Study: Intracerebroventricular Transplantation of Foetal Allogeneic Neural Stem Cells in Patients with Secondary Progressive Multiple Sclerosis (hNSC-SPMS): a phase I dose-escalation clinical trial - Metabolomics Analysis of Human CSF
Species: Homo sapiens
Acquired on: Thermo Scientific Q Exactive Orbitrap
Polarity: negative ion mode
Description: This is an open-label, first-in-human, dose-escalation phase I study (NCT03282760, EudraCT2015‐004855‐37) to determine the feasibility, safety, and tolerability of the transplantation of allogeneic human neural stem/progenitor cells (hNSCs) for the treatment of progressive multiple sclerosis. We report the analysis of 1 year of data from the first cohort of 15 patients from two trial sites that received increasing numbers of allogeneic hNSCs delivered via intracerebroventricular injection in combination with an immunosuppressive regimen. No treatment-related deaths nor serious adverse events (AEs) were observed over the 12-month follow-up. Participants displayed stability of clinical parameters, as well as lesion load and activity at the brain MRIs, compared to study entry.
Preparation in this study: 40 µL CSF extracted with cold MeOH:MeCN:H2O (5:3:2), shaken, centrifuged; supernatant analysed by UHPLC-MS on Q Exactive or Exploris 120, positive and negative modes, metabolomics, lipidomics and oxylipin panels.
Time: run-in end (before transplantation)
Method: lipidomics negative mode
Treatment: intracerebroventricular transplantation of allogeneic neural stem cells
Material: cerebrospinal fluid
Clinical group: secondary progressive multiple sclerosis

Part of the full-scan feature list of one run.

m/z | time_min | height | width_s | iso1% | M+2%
304.9647 | 1.83 | 2.0e4 | 4 | - | -
283.1557 | 1.83 | 1.3e4 | 5 | - | -
231.1249 | 1.83 | 1.2e4 | 3 | - | -
293.1799 | 1.84 | 4.9e4 | 5 | - | -
223.3755 | 1.84 | 4.3e4 | 10 | - | -
237.9927 | 1.84 | 1.2e4 | 22 | - | -
271.9409 | 1.84 | 1.2e4 | 25 | - | -
168.0770 | 1.84 | 9.8e3 | 4 | - | -
294.1827 | 1.85 | 1.7e4 | 21 | - | -
1157.5154 | 1.85 | 1.4e4 | 5 | - | -
163.0604 | 1.85 | 9.8e3 | 4 | - | -
333.1386 | 1.86 | 2.3e4 | 7 | - | -
327.1928 | 1.86 | 1.5e4 | 13 | - | -
250.1449 | 1.86 | 1.5e4 | 11 | - | -
225.1494 | 1.86 | 1.3e4 | 8 | - | -
263.1403 | 1.86 | 1.1e4 | 2 | - | -
200.0823 | 1.86 | 1.0e4 | 5 | - | -
234.0957 | 1.86 | 9.8e3 | 3 | - | -
327.1807 | 1.87 | 1.7e4 | 4 | - | -
217.0753 | 1.87 | 1.2e4 | 24 | - | -
270.1545 | 1.87 | 1.2e4 | 6 | - | -
200.7268 | 1.87 | 8.7e3 | 5 | - | -
134.0348 | 1.87 | 8.1e3 | 3 | - | -
277.1563 | 1.87 | 1.4e4 | 9 | - | -
208.9498 | 1.87 | 1.3e4 | 3 | - | -
243.1351 | 1.87 | 1.2e4 | 5 | - | -
297.1821 | 1.87 | 9.9e3 | 4 | - | -
218.1296 | 1.87 | 9.6e3 | 4 | - | -
247.1451 | 1.87 | 9.5e3 | 5 | - | -
315.1924 | 1.87 | 9.0e3 | 6 | - | -
175.1332 | 1.87 | 8.5e3 | 3 | - | -
429.3010 | 1.88 | 4.5e4 | 4 | 39 | -
445.2001 | 1.88 | 1.9e4 | 6 | - | -
134.0600 | 1.88 | 9.9e3 | 5 | - | -
305.2162 | 1.89 | 1.7e4 | 7 | - | -
278.1880 | 1.89 | 1.4e4 | 13 | - | -
197.1542 | 1.89 | 1.2e4 | 5 | - | -
219.1249 | 1.89 | 9.8e3 | 3 | - | -
212.1403 | 1.89 | 9.2e3 | 4 | - | -
249.1243 | 1.89 | 1.4e4 | 5 | - | -
227.0289 | 1.89 | 1.1e4 | 9 | - | -
273.1360 | 1.89 | 1.0e4 | 6 | - | -
374.1002 | 1.90 | 2.0e4 | 5 | - | -
233.1294 | 1.90 | 1.9e4 | 40 | - | -
499.0723 | 1.90 | 1.4e4 | 6 | - | -
236.1042 | 1.90 | 1.2e4 | 25 | - | -
194.0817 | 1.90 | 1.1e4 | 8 | - | -
191.1184 | 1.90 | 1.0e4 | 3 | - | -
218.0932 | 1.91 | 1.0e4 | 5 | - | -
189.0775 | 1.91 | 9.7e3 | 5 | - | -
333.2283 | 1.91 | 1.7e4 | 4 | - | -
353.2005 | 1.91 | 1.3e4 | 4 | - | -
231.1431 | 1.91 | 1.2e4 | 14 | - | -
313.1766 | 1.91 | 1.1e4 | 5 | - | -
158.8573 | 1.91 | 8.6e3 | 4 | - | -
301.0059 | 1.92 | 1.1e5 | 11 | - | -
313.6572 | 1.92 | 4.1e4 | 4 | - | -
297.5818 | 1.92 | 2.5e4 | 6 | - | -
552.3310 | 1.92 | 2.1e4 | 4 | - | -
201.3221 | 1.92 | 1.3e4 | 6 | - | -
183.1020 | 1.92 | 1.3e4 | 8 | - | -
243.0357 | 1.92 | 1.2e4 | 3 | - | -
295.2283 | 1.92 | 1.1e4 | 9 | - | -
489.2495 | 1.92 | 1.1e4 | 10 | - | -
186.1574 | 1.92 | 9.1e3 | 6 | - | -
222.6795 | 1.93 | 3.9e4 | 14 | - | -
351.0521 | 1.93 | 1.7e4 | 6 | - | -
218.9988 | 1.93 | 1.3e4 | 9 | - | -
159.0554 | 1.93 | 1.1e4 | 6 | - | -
296.5123 | 1.93 | 2.3e4 | 4 | - | -
200.7270 | 1.93 | 1.2e4 | 3 | - | -
337.2060 | 1.94 | 1.7e4 | 2 | - | -
302.0233 | 1.94 | 1.6e4 | 7 | - | -
179.1182 | 1.94 | 1.1e4 | 9 | - | -
143.0815 | 1.94 | 9.7e3 | 3 | - | -
184.1084 | 1.94 | 9.6e3 | 8 | - | -
373.1845 | 1.95 | 6.1e4 | 5 | 26 | 22
257.2398 | 1.95 | 1.5e4 | 25 | - | -
286.2029 | 1.95 | 9.2e3 | 7 | - | -
277.1843 | 1.96 | 6.9e4 | 17 | - | -
391.0199 | 1.96 | 3.3e4 | 3 | - | -
241.1193 | 1.96 | 1.1e4 | 11 | - | -
287.9945 | 1.96 | 1.4e4 | 6 | - | -
164.8186 | 1.97 | 9.6e4 | 2 | - | -
226.1082 | 1.97 | 1.4e4 | 14 | - | -
307.1917 | 1.98 | 9.2e4 | 4 | 25 | -
469.0877 | 1.98 | 9.1e4 | 3 | - | -
247.0439 | 1.98 | 7.7e4 | 3 | - | -
387.0977 | 1.98 | 7.2e4 | 4 | 30 | -
210.0660 | 1.98 | 6.9e4 | 3 | - | -
152.9671 | 1.98 | 6.4e4 | 4 | - | -
247.0314 | 1.98 | 6.3e4 | 3 | - | -
135.0471 | 1.98 | 5.5e4 | 5 | - | -
470.0887 | 1.98 | 5.3e4 | 3 | - | -
309.1745 | 1.98 | 4.5e4 | 5 | - | -
169.0337 | 1.98 | 3.5e4 | 4 | - | -
147.0293 | 1.98 | 3.5e4 | 3 | - | -
280.9821 | 1.98 | 3.1e4 | 3 | - | -
153.0022 | 1.98 | 2.9e4 | 4 | - | -
504.0362 | 1.98 | 2.9e4 | 6 | - | -
626.3468 | 1.98 | 2.5e4 | 2 | - | -
310.1778 | 1.98 | 1.8e4 | 25 | - | -
227.1075 | 1.98 | 1.6e4 | 26 | - | -
213.0252 | 1.98 | 1.3e4 | 3 | - | -
225.0617 | 1.99 | 4.3e4 | 3 | - | -
239.0231 | 1.99 | 4.2e4 | 8 | - | -
281.2490 | 1.99 | 2.0e4 | 22 | - | -
259.1207 | 1.99 | 1.5e4 | 8 | - | -
231.1248 | 1.99 | 1.4e4 | 10 | - | -
429.0462 | 2.00 | 9.7e4 | 4 | 19 | -
509.0103 | 2.00 | 8.6e4 | 2 | - | -
304.9647 | 2.00 | 7.7e4 | 3 | - | -
244.9974 | 2.00 | 7.7e4 | 3 | - | -
509.0641 | 2.00 | 6.2e4 | 3 | - | -
471.0663 | 2.00 | 5.8e4 | 3 | - | -
376.0420 | 2.00 | 5.5e4 | 5 | - | -
419.0505 | 2.00 | 5.3e4 | 3 | - | -
504.3098 | 2.00 | 5.1e4 | 4 | - | -
473.1090 | 2.00 | 4.2e4 | 4 | - | -
345.0337 | 2.00 | 3.8e4 | 7 | - | -
506.0156 | 2.00 | 3.7e4 | 3 | - | -
745.1383 | 2.00 | 3.5e4 | 5 | 51 | -
457.0643 | 2.00 | 3.4e4 | 3 | - | -
154.9463 | 2.00 | 3.1e4 | 4 | - | -
302.0055 | 2.00 | 2.9e4 | 3 | - | -
579.0703 | 2.00 | 2.6e4 | 3 | - | -
473.0632 | 2.00 | 2.5e4 | 4 | - | -
507.0143 | 2.00 | 2.3e4 | 3 | - | -
453.0917 | 2.00 | 2.0e4 | 4 | - | -
168.0189 | 2.00 | 1.8e4 | 6 | - | -
238.1447 | 2.00 | 1.6e4 | 27 | - | -
432.1243 | 2.00 | 1.4e4 | 6 | - | -
200.1287 | 2.00 | 1.4e4 | 13 | - | -
319.0334 | 2.01 | 9.5e4 | 3 | - | -
505.0520 | 2.01 | 9.4e4 | 4 | - | -
389.8795 | 2.01 | 8.6e4 | 3 | - | -
165.2605 | 2.01 | 5.7e4 | 6 | - | -
506.0519 | 2.01 | 5.4e4 | 3 | - | -
527.0205 | 2.01 | 3.7e4 | 4 | - | -
507.0487 | 2.01 | 3.2e4 | 3 | - | -
507.1391 | 2.01 | 3.1e4 | 4 | - | -
479.1085 | 2.01 | 2.8e4 | 4 | - | -
279.1638 | 2.01 | 2.4e4 | 10 | - | -
228.9659 | 2.01 | 2.4e4 | 6 | - | -
345.0681 | 2.01 | 2.3e4 | 6 | - | -
231.1347 | 2.01 | 2.2e4 | 41 | - | -
264.9833 | 2.01 | 1.6e4 | 4 | - | -
226.1195 | 2.01 | 1.5e4 | 13 | - | -
303.0029 | 2.01 | 1.5e4 | 11 | - | -
257.2394 | 2.01 | 1.5e4 | 12 | - | -
274.1566 | 2.01 | 1.4e4 | 11 | - | -
388.2787 | 2.02 | 7.3e4 | 3 | 20 | -
432.3052 | 2.02 | 6.1e4 | 5 | - | -
296.5117 | 2.02 | 4.0e4 | 3 | - | -
596.1025 | 2.02 | 2.8e4 | 3 | - | -
377.0396 | 2.02 | 2.4e4 | 6 | - | -
283.9948 | 2.02 | 2.2e4 | 5 | - | -
214.1891 | 2.02 | 1.8e4 | 13 | - | -
281.0158 | 2.02 | 1.7e4 | 7 | - | -
284.9746 | 2.02 | 1.6e4 | 9 | - | -
288.1819 | 2.02 | 1.6e4 | 37 | - | -
374.9927 | 2.02 | 1.5e4 | 7 | - | -
317.0719 | 2.03 | 1.0e5 | 6 | - | -
159.9448 | 2.03 | 7.4e4 | 6 | - | -
179.9042 | 2.03 | 5.1e4 | 6 | - | -
349.0555 | 2.03 | 3.7e4 | 7 | - | -
137.0264 | 2.03 | 3.2e4 | 8 | - | -
397.0664 | 2.03 | 3.0e4 | 8 | - | -
221.1544 | 2.03 | 2.9e4 | 16 | - | -
431.0171 | 2.03 | 1.9e4 | 5 | - | -
158.8577 | 2.03 | 1.6e4 | 4 | - | -
247.1449 | 2.03 | 1.3e4 | 3 | - | -
178.5021 | 2.03 | 1.1e4 | 2 | - | -
135.0471 | 2.04 | 1.1e5 | 5 | - | -
173.0243 | 2.04 | 6.7e4 | 5 | - | -
367.2126 | 2.04 | 5.6e4 | 3 | - | -
430.0171 | 2.04 | 3.7e4 | 5 | - | -
312.4978 | 2.04 | 2.1e4 | 6 | - | -
270.2156 | 2.04 | 2.1e4 | 40 | - | -
376.9874 | 2.04 | 1.9e4 | 11 | - | -
239.2015 | 2.04 | 1.7e4 | 9 | - | -
169.0861 | 2.04 | 1.7e4 | 7 | - | -
156.9800 | 2.04 | 1.4e4 | 4 | - | -
476.2782 | 2.04 | 6.0e4 | 3 | - | -
429.0189 | 2.04 | 2.2e4 | 3 | - | -
322.1777 | 2.04 | 1.3e4 | 7 | - | -
360.0170 | 2.04 | 1.2e4 | 2 | - | -
353.2006 | 2.05 | 2.6e4 | 5 | - | -
253.0752 | 2.05 | 1.7e4 | 23 | - | -
177.9674 | 2.05 | 1.5e4 | 22 | - | -
313.1649 | 2.06 | 2.4e4 | 10 | - | -
294.1827 | 2.06 | 1.8e4 | 9 | - | -
255.1716 | 2.06 | 1.6e4 | 7 | - | -
397.2263 | 2.06 | 1.4e4 | 3 | - | -
182.1179 | 2.06 | 1.4e4 | 9 | - | -
136.0504 | 2.06 | 1.1e4 | 2 | - | -
368.2184 | 2.06 | 1.0e4 | 2 | - | -
312.1725 | 2.06 | 7.9e4 | 7 | - | -
269.0134 | 2.06 | 1.7e4 | 6 | - | -
250.1197 | 2.06 | 1.6e4 | 12 | - | -
